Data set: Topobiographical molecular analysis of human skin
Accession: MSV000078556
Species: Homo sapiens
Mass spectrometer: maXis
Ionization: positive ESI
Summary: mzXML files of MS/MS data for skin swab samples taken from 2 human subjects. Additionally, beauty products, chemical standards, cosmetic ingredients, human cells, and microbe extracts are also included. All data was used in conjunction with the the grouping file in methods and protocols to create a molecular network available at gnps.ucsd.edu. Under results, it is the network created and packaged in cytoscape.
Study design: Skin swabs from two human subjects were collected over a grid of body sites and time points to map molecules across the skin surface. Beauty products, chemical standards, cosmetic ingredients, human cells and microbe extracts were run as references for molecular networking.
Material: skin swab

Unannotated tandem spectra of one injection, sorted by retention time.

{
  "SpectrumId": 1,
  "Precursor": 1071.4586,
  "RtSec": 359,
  "msms": [[107.081, 9], [119.085, 16], [147.115, 18], [156.097, 8], [157.102, 13], [169.097, 10], [181.097, 11], [191.079, 10], [203.085, 13], [209.139, 8], [221.137, 9], [229.135, 8], [275.181, 12], [293.236, 9], [329.229, 10], [330.224, 10], [365.134, 12], [389.154, 8], [389.243, 15], [390.258, 9], [449.273, 10], [531.277, 9], [532.274, 10], [619.372, 9], [652.320, 9], [684.366, 11], [699.447, 24], [711.329, 11], [712.336, 9], [771.369, 10], [831.384, 8], [891.408, 16], [1011.434, 14], [1066.479, 12], [1067.505, 10], [1071.459, 100]]
}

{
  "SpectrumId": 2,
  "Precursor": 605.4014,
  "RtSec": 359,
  "msms": [[102.072, 7], [121.103, 6], [125.060, 6], [155.105, 7], [174.042, 7], [199.101, 7], [221.108, 7], [227.126, 7], [233.193, 11], [245.138, 7], [247.134, 7], [249.189, 7], [261.106, 29], [262.112, 11], [265.136, 6], [291.187, 6], [295.227, 8], [307.103, 7], [329.116, 6], [337.103, 30], [338.102, 9], [344.982, 7], [365.134, 100], [366.137, 22], [367.152, 11], [397.228, 7], [440.265, 8], [446.251, 7], [477.397, 6], [574.877, 10], [583.890, 7], [589.437, 8], [602.395, 10], [603.328, 7], [603.383, 22], [605.398, 17]]
}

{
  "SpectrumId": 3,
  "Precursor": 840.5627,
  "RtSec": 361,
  "msms": [[95.048, 8], [117.068, 5], [118.074, 6], [131.082, 6], [133.082, 7], [135.078, 6], [137.100, 6], [155.085, 5], [161.092, 6], [166.091, 6], [179.133, 6], [189.111, 7], [213.095, 7], [219.143, 6], [221.146, 6], [230.126, 5], [234.185, 7], [237.143, 5], [249.057, 6], [275.193, 5], [289.080, 6], [293.080, 6], [344.982, 6], [365.131, 12], [383.204, 8], [390.167, 6], [407.204, 6], [453.335, 6], [511.279, 5], [550.149, 6], [554.401, 5], [622.628, 6], [711.590, 7], [823.548, 17], [824.548, 8], [840.567, 100]]
}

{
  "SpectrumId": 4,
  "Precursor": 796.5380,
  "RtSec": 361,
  "msms": [[118.081, 10], [121.064, 6], [133.102, 7], [171.109, 7], [175.075, 7], [175.096, 6], [178.137, 6], [185.041, 6], [191.134, 6], [217.173, 7], [221.049, 6], [227.129, 6], [233.193, 6], [241.198, 6], [259.093, 7], [266.162, 6], [269.154, 6], [276.170, 8], [307.173, 7], [310.145, 6], [337.102, 6], [403.254, 7], [416.180, 6], [438.241, 7], [473.293, 7], [515.342, 6], [546.662, 6], [588.362, 6], [638.132, 7], [726.485, 6], [747.496, 7], [765.882, 6], [779.516, 17], [792.872, 6], [793.438, 10], [796.541, 100]]
}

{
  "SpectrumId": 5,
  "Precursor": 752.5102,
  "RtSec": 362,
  "msms": [[95.048, 5], [95.085, 5], [107.087, 5], [118.073, 7], [121.064, 8], [131.087, 6], [143.085, 6], [143.108, 5], [155.085, 5], [167.118, 5], [190.080, 5], [199.110, 5], [215.144, 5], [223.150, 9], [233.188, 8], [243.119, 5], [249.067, 5], [263.164, 5], [291.099, 5], [292.991, 5], [318.186, 6], [394.653, 6], [409.252, 9], [411.299, 5], [412.045, 6], [491.298, 6], [508.953, 5], [525.128, 5], [544.275, 6], [562.095, 6], [626.369, 5], [735.482, 11], [736.492, 10], [737.387, 5], [750.444, 5], [752.515, 100]]
}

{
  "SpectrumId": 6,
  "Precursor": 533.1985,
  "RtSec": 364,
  "msms": [[105.033, 15], [163.074, 11], [362.127, 100], [363.129, 8], [381.099, 6], [399.110, 9], [400.114, 3], [503.135, 12], [504.139, 5], [521.147, 4]]
}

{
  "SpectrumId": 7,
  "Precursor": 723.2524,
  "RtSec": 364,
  "msms": [[105.030, 3], [119.083, 3], [184.071, 2], [381.108, 100], [382.111, 25], [383.109, 10]]
}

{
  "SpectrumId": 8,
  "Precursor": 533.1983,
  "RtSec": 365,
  "msms": [[105.033, 17], [163.074, 10], [362.127, 100], [363.129, 10], [364.122, 3], [381.099, 10], [399.109, 10], [400.114, 3], [503.137, 14], [504.138, 4], [521.145, 4]]
}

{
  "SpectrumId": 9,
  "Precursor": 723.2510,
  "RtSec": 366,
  "msms": [[105.033, 3], [123.113, 2], [164.083, 2], [184.074, 2], [229.128, 2], [229.158, 3], [250.163, 3], [365.138, 7], [379.151, 5], [381.108, 100], [382.112, 29], [383.112, 11], [383.254, 3], [384.110, 3], [384.189, 2], [386.308, 2], [415.237, 3], [479.197, 3]]
}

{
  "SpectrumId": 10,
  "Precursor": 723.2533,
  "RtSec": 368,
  "msms": [[362.125, 2], [381.108, 100], [382.109, 23], [383.107, 14], [384.112, 3]]
}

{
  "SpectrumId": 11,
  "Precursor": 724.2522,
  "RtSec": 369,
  "msms": [[97.104, 7], [121.096, 5], [137.055, 5], [149.100, 6], [163.111, 5], [182.902, 5], [194.119, 5], [207.073, 5], [211.098, 5], [213.116, 5], [221.116, 4], [223.095, 5], [227.071, 5], [245.072, 6], [255.101, 5], [281.047, 4], [293.198, 4], [305.154, 5], [335.207, 4], [363.263, 5], [365.133, 7], [366.143, 8], [381.109, 100], [382.113, 21], [382.242, 5], [383.109, 13], [423.851, 5], [464.243, 5], [465.276, 7], [542.396, 6], [550.823, 5], [564.868, 5], [631.433, 5], [712.447, 5], [720.936, 5], [721.356, 5]]
}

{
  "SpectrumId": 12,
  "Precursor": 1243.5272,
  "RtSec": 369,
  "msms": [[95.056, 11], [119.085, 16], [145.101, 14], [165.129, 10], [167.084, 12], [171.119, 12], [287.173, 10], [399.262, 15], [437.178, 10], [445.230, 10], [501.302, 13], [519.302, 11], [547.329, 10], [561.310, 11], [569.347, 14], [681.361, 12], [703.346, 19], [823.392, 12], [883.385, 11], [883.423, 12], [884.413, 12], [913.852, 10], [944.400, 10], [1003.444, 30], [1063.468, 30], [1064.467, 18], [1123.481, 20], [1124.477, 28], [1125.491, 10], [1125.547, 14], [1126.492, 12], [1183.511, 22], [1184.499, 14], [1185.529, 11], [1240.583, 11], [1243.530, 100]]
}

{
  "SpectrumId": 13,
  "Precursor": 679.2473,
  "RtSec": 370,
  "msms": [[337.102, 50], [338.107, 10], [339.108, 2], [365.136, 100], [366.138, 28], [367.136, 4]]
}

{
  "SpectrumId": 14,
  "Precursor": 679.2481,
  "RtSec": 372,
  "msms": [[95.048, 2], [97.100, 2], [105.033, 3], [107.085, 2], [109.032, 2], [113.099, 2], [114.103, 2], [122.078, 3], [127.075, 2], [149.061, 3], [149.096, 2], [163.074, 6], [178.160, 2], [179.165, 2], [181.121, 2], [184.072, 3], [198.132, 2], [208.133, 2], [216.081, 2], [218.164, 2], [321.231, 2], [334.152, 2], [337.104, 59], [337.208, 7], [338.107, 12], [339.111, 2], [339.157, 2], [365.135, 100], [366.137, 30], [367.137, 5], [368.141, 3], [399.196, 3], [493.340, 2], [628.434, 3], [646.440, 3], [677.402, 3]]
}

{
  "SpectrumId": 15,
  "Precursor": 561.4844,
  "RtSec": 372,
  "msms": [[93.073, 4], [95.085, 3], [121.061, 3], [121.100, 10], [123.113, 5], [133.065, 3], [133.099, 6], [145.099, 4], [153.122, 3], [159.113, 4], [166.096, 3], [171.114, 3], [216.183, 3], [229.192, 3], [233.112, 3], [247.166, 3], [287.200, 6], [293.241, 4], [317.208, 3], [329.137, 4], [338.099, 3], [347.220, 3], [351.261, 3], [372.250, 4], [385.246, 3], [401.248, 4], [419.378, 5], [434.411, 4], [435.360, 5], [450.367, 4], [500.333, 3], [525.466, 3], [543.407, 3], [544.480, 4], [559.351, 7], [561.486, 100]]
}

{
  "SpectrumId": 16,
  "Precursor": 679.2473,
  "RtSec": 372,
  "msms": [[125.102, 3], [149.058, 3], [337.103, 42], [337.202, 2], [338.105, 11], [365.134, 100], [366.138, 24], [367.141, 4], [379.146, 3], [523.370, 2], [545.348, 2], [641.432, 2]]
}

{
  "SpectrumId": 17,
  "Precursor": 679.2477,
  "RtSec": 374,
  "msms": [[105.033, 2], [123.117, 2], [135.077, 2], [161.135, 2], [167.112, 2], [233.140, 2], [279.199, 3], [321.234, 2], [337.104, 44], [337.202, 3], [338.104, 10], [365.135, 100], [365.242, 2], [366.137, 27], [367.138, 6], [369.134, 2], [369.268, 2], [379.252, 3], [476.273, 2], [521.217, 2], [627.484, 2], [641.412, 2], [662.410, 3], [676.422, 2], [677.401, 2], [677.446, 3]]
}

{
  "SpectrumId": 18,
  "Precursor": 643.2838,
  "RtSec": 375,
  "msms": [[109.057, 3], [109.101, 4], [120.092, 4], [123.117, 3], [149.060, 6], [150.100, 3], [159.112, 4], [163.069, 4], [173.125, 4], [183.118, 4], [203.178, 4], [213.127, 4], [225.152, 4], [227.125, 7], [240.115, 4], [246.145, 4], [291.258, 4], [293.175, 4], [305.210, 4], [315.124, 4], [329.203, 7], [330.177, 4], [363.135, 4], [365.136, 100], [366.138, 20], [367.142, 4], [402.184, 4], [437.343, 5], [453.279, 4], [457.331, 4], [499.346, 4], [545.304, 4], [607.346, 4], [639.408, 4], [640.409, 5], [641.410, 13]]
}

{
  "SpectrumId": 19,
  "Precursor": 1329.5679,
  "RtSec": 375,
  "msms": [[131.080, 11], [148.124, 9], [184.117, 10], [223.147, 15], [249.150, 12], [301.129, 10], [325.186, 14], [337.154, 10], [397.133, 10], [427.219, 10], [453.339, 9], [509.276, 9], [528.320, 10], [647.356, 10], [696.370, 9], [745.393, 10], [809.410, 11], [909.424, 15], [969.440, 10], [977.788, 9], [1029.470, 11], [1030.486, 10], [1086.271, 11], [1089.484, 10], [1090.498, 11], [1149.512, 19], [1150.490, 22], [1209.524, 26], [1210.536, 10], [1269.552, 47], [1270.557, 17], [1271.565, 10], [1325.630, 12], [1326.606, 10], [1327.561, 9], [1329.571, 100]]
}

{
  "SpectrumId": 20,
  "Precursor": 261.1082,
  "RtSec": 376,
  "msms": [[100.079, 6], [108.087, 7], [119.090, 6], [123.080, 7], [127.077, 7], [128.115, 5], [130.994, 7], [135.117, 8], [137.103, 7], [193.118, 6], [208.145, 6], [217.111, 5], [217.968, 5], [220.951, 5], [225.099, 7], [225.148, 5], [227.126, 6], [227.167, 16], [235.068, 5], [243.048, 6], [243.184, 7], [245.241, 6], [259.109, 5], [261.110, 100]]
}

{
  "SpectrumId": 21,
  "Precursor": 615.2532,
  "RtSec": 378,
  "msms": [[122.063, 5], [127.113, 5], [143.081, 5], [144.084, 5], [149.025, 5], [149.093, 4], [157.102, 4], [161.094, 7], [173.100, 5], [174.137, 5], [191.153, 5], [227.140, 6], [261.110, 4], [261.161, 4], [263.073, 5], [267.153, 4], [269.196, 5], [299.148, 5], [301.136, 5], [335.192, 7], [337.102, 100], [337.217, 7], [338.107, 28], [339.234, 5], [407.292, 5], [425.307, 9], [444.727, 5], [471.335, 4], [577.388, 5], [578.392, 5], [579.339, 4], [579.394, 6], [595.399, 18], [596.405, 6], [597.405, 5], [613.409, 9]]
}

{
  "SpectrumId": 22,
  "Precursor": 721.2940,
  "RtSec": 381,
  "msms": [[91.065, 6], [107.084, 9], [111.080, 5], [132.115, 5], [133.068, 5], [133.098, 5], [135.077, 5], [149.025, 5], [177.091, 7], [179.149, 5], [184.076, 10], [213.971, 5], [226.129, 5], [249.167, 5], [253.144, 5], [305.116, 5], [331.230, 5], [365.135, 100], [366.129, 9], [366.138, 6], [379.151, 76], [379.251, 5], [380.158, 25], [381.113, 11], [401.276, 6], [404.033, 5], [416.192, 6], [454.690, 6], [480.748, 5], [536.326, 8], [668.453, 5], [684.434, 5], [717.388, 5], [718.436, 6], [719.478, 6], [719.790, 10]]
}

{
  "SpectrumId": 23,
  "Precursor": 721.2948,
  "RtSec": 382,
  "msms": [[107.052, 7], [111.063, 7], [119.088, 7], [125.097, 7], [127.040, 7], [155.088, 7], [163.075, 16], [164.078, 21], [179.040, 7], [185.095, 8], [227.117, 7], [233.076, 11], [253.071, 8], [273.178, 7], [280.199, 7], [297.245, 9], [358.167, 8], [365.135, 100], [366.135, 22], [377.225, 7], [379.150, 66], [380.154, 40], [381.153, 7], [415.238, 11], [429.223, 8], [449.740, 8], [472.303, 7], [510.214, 7], [535.319, 7], [539.180, 8], [663.096, 7], [666.510, 7], [672.441, 8], [705.414, 8], [705.481, 8], [706.481, 12]]
}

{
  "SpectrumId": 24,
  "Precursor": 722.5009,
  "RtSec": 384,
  "msms": [[112.079, 7], [124.995, 6], [146.969, 7], [155.105, 7], [177.050, 7], [184.071, 6], [221.140, 9], [223.093, 6], [225.143, 6], [246.219, 7], [281.173, 7], [343.178, 6], [359.201, 6], [359.314, 7], [365.136, 47], [366.141, 8], [379.149, 85], [380.149, 22], [381.113, 13], [396.119, 7], [405.304, 7], [422.317, 6], [436.257, 7], [456.786, 6], [467.209, 6], [482.239, 6], [565.781, 7], [599.256, 10], [686.869, 8], [705.474, 23], [706.488, 17], [707.470, 10], [708.489, 7], [719.032, 6], [719.355, 7], [722.503, 100]]
}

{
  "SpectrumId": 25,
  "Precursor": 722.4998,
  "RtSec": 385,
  "msms": [[107.089, 10], [109.098, 10], [119.052, 8], [120.081, 8], [133.082, 8], [135.109, 8], [149.098, 9], [167.102, 8], [184.073, 30], [186.826, 9], [191.103, 11], [210.953, 8], [231.040, 8], [247.208, 8], [250.059, 9], [309.192, 11], [332.148, 8], [348.294, 8], [365.134, 97], [366.135, 9], [379.148, 100], [380.153, 37], [381.155, 10], [413.221, 8], [413.255, 14], [447.136, 10], [447.216, 8], [507.759, 8], [515.360, 11], [569.390, 8], [590.619, 8], [705.480, 25], [712.930, 8], [719.458, 10], [719.538, 11], [722.499, 45]]
}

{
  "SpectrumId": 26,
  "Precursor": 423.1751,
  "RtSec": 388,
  "msms": [[101.062, 6], [111.038, 5], [125.097, 4], [133.084, 6], [143.079, 7], [160.104, 4], [162.136, 4], [163.124, 5], [163.145, 7], [171.137, 4], [193.157, 5], [199.121, 6], [213.230, 5], [218.111, 5], [223.161, 4], [239.148, 4], [245.151, 5], [261.108, 10], [279.228, 5], [301.133, 7], [305.213, 4], [309.175, 4], [309.217, 5], [334.058, 5], [335.189, 5], [346.212, 5], [353.191, 7], [365.135, 8], [366.119, 5], [377.249, 6], [389.294, 4], [407.330, 4], [408.260, 4], [420.277, 16], [421.276, 5], [423.176, 100]]
}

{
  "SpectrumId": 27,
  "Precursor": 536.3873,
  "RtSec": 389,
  "msms": [[105.067, 5], [124.078, 6], [133.084, 4], [137.092, 7], [171.099, 5], [199.124, 5], [202.131, 5], [241.210, 6], [243.156, 5], [245.132, 7], [298.732, 5], [321.257, 5], [323.235, 5], [329.217, 5], [338.992, 4], [340.216, 4], [341.266, 4], [351.254, 4], [369.210, 5], [436.778, 6], [437.271, 5], [484.587, 4], [506.368, 6], [507.366, 5], [519.370, 10], [521.345, 8], [527.875, 39], [528.377, 20], [528.881, 10], [529.380, 6], [530.351, 7], [533.346, 6], [534.344, 7], [534.398, 6], [534.824, 5], [536.389, 100]]
}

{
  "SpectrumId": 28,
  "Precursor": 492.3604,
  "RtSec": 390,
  "msms": [[123.072, 7], [124.039, 5], [133.038, 14], [141.038, 10], [171.054, 5], [177.046, 6], [201.093, 5], [298.060, 4], [315.046, 4], [372.125, 5], [384.101, 9], [393.106, 7], [406.021, 5], [449.158, 4], [459.214, 5], [471.176, 5], [475.115, 4], [475.169, 10], [475.670, 5], [483.274, 5], [483.676, 100], [484.176, 36], [484.682, 16], [486.155, 20], [486.311, 5], [486.655, 9], [489.156, 7], [490.140, 6]]
}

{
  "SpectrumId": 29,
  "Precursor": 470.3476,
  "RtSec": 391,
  "msms": [[123.994, 5], [132.991, 9], [133.991, 5], [154.985, 5], [178.995, 7], [195.952, 6], [198.980, 10], [230.991, 6], [253.964, 6], [260.926, 13], [276.033, 6], [315.056, 6], [338.664, 6], [343.028, 6], [361.965, 12], [364.895, 6], [371.986, 7], [376.970, 6], [437.027, 7], [437.967, 5], [449.694, 6], [451.039, 8], [453.000, 11], [455.015, 7], [461.508, 100], [461.824, 7], [462.009, 63], [462.512, 19], [462.568, 5], [463.009, 8], [463.984, 13], [464.482, 13], [464.982, 8], [467.655, 5], [467.896, 5], [468.060, 8]]
}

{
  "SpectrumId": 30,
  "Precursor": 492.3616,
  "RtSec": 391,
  "msms": [[101.994, 8], [132.990, 17], [134.989, 5], [149.029, 5], [150.959, 5], [154.991, 5], [165.965, 6], [176.990, 9], [220.983, 9], [242.977, 5], [308.974, 5], [330.962, 5], [331.703, 5], [331.906, 5], [383.957, 9], [384.459, 9], [391.465, 5], [392.476, 10], [392.986, 9], [394.947, 8], [419.418, 5], [430.854, 7], [454.300, 5], [460.945, 5], [461.498, 10], [461.530, 9], [462.007, 6], [472.029, 5], [475.007, 5], [483.507, 100], [484.006, 50], [484.504, 40], [485.985, 7], [486.480, 21], [489.673, 6], [489.997, 5]]
}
